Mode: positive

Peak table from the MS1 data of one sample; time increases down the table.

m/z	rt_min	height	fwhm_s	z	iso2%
593.570	16.55	5.5e1	5	-	-
560.496	16.55	4.7e1	10	-	-
603.554	16.55	3.1e1	4	-	-
624.621	16.56	5.9e1	3	-	-
690.678	16.56	3.6e1	8	-	-
670.605	16.56	3.3e1	6	-	-
663.473	16.56	2.4e1	4	-	-
443.313	16.56	2.2e1	4	-	-
401.277	16.56	1.6e1	9	-	-
406.324	16.57	7.0e1	6	-	-
574.522	16.57	5.8e1	3	-	-
690.668	16.57	4.8e1	9	-	-
566.882	16.57	3.9e1	7	-	-
597.606	16.57	3.7e1	10	-	-
770.829	16.57	3.1e1	5	-	-
482.451	16.57	2.8e1	5	-	-
324.322	16.57	2.3e1	4	-	-
702.847	16.57	2.3e1	4	-	-
614.538	16.57	4.4e1	7	1	-
556.557	16.57	4.0e1	4	-	-
706.692	16.57	2.9e1	4	-	-
714.656	16.57	2.0e1	3	-	-
536.501	16.58	6.4e1	10	-	-
660.618	16.58	5.5e1	7	-	-
546.487	16.58	3.7e1	10	-	-
484.485	16.58	2.0e1	5	-	-
454.437	16.58	1.3e1	8	-	-
734.765	16.59	3.0e1	6	1	-
627.542	16.59	2.2e1	4	-	-
726.687	16.59	1.1e1	5	-	-
534.490	16.60	5.3e1	3	-	-
676.653	16.60	5.2e1	24	-	-
686.640	16.60	3.5e1	6	-	-
523.497	16.60	3.1e1	9	-	-
401.925	16.60	1.9e1	6	-	-
610.609	16.61	5.9e1	5	-	-
593.570	16.61	4.3e1	4	-	-
577.538	16.61	3.9e1	12	-	-
338.334	16.61	2.2e1	7	-	-
143.067	16.61	2.1e1	5	-	-
265.958	16.62	5.4e1	5	-	-
638.643	16.62	5.2e1	7	-	-
573.406	16.62	3.2e1	4	-	-
506.458	16.62	3.1e1	6	-	-
498.885	16.62	3.1e1	5	-	-
584.599	16.62	2.6e1	5	-	-
655.571	16.62	2.2e1	7	-	-
712.646	16.62	2.0e1	4	-	-
563.529	16.62	3.4e1	9	-	-
547.497	16.62	2.7e1	7	-	-
469.918	16.62	2.1e1	3	-	-
740.692	16.62	1.6e1	10	-	-
636.618	16.63	6.4e1	5	-	-
617.565	16.63	3.3e1	7	-	-
624.612	16.64	5.9e1	5	-	-
597.596	16.64	3.8e1	4	-	-
566.871	16.64	3.8e1	6	-	-
353.295	16.64	3.4e1	8	-	-
659.617	16.64	2.7e1	3	-	-
838.814	16.64	2.4e1	12	-	-
492.441	16.64	1.6e1	4	-	-
741.868	16.64	1.2e1	5	-	-
664.655	16.65	5.6e1	7	-	-
565.544	16.65	3.9e1	8	-	-
619.583	16.65	3.9e1	5	-	-
482.461	16.65	3.4e1	9	-	-
143.063	16.65	2.6e1	9	-	-
691.653	16.65	2.5e1	6	-	-
625.179	16.65	2.0e1	9	-	-
186.147	16.65	1.5e1	6	-	-
471.326	16.65	1.5e1	5	-	-
143.953	16.65	1.5e1	6	-	-
582.579	16.66	7.1e1	3	-	-
549.494	16.66	3.7e1	6	-	-
647.627	16.66	3.6e1	3	-	-
718.679	16.66	2.2e1	4	-	-
724.663	16.66	1.7e1	4	-	-
625.204	16.66	1.6e1	5	-	-
740.675	16.66	1.1e1	5	-	-
648.629	16.67	6.8e1	11	1	-
646.609	16.67	6.7e1	21	-	-
548.505	16.67	6.0e1	9	-	-
605.570	16.67	5.5e1	10	-	-
575.386	16.67	2.2e1	4	-	-
297.236	16.67	1.3e1	6	-	-
392.284	16.68	6.3e1	5	-	-
600.540	16.68	4.2e1	10	-	-
591.550	16.68	3.8e1	4	-	-
702.662	16.68	3.6e1	4	-	-
523.486	16.68	2.7e1	6	-	-
401.932	16.68	2.6e1	3	-	-
770.843	16.68	2.1e1	6	-	-
327.244	16.68	1.4e1	7	-	-
636.627	16.68	6.9e1	5	-	-
593.588	16.68	4.4e1	3	-	-
684.619	16.68	4.4e1	4	-	-
429.238	16.68	4.1e1	4	-	-
656.593	16.68	4.1e1	6	-	-
279.156	16.68	2.3e1	3	-	-
499.494	16.68	1.3e1	3	-	-
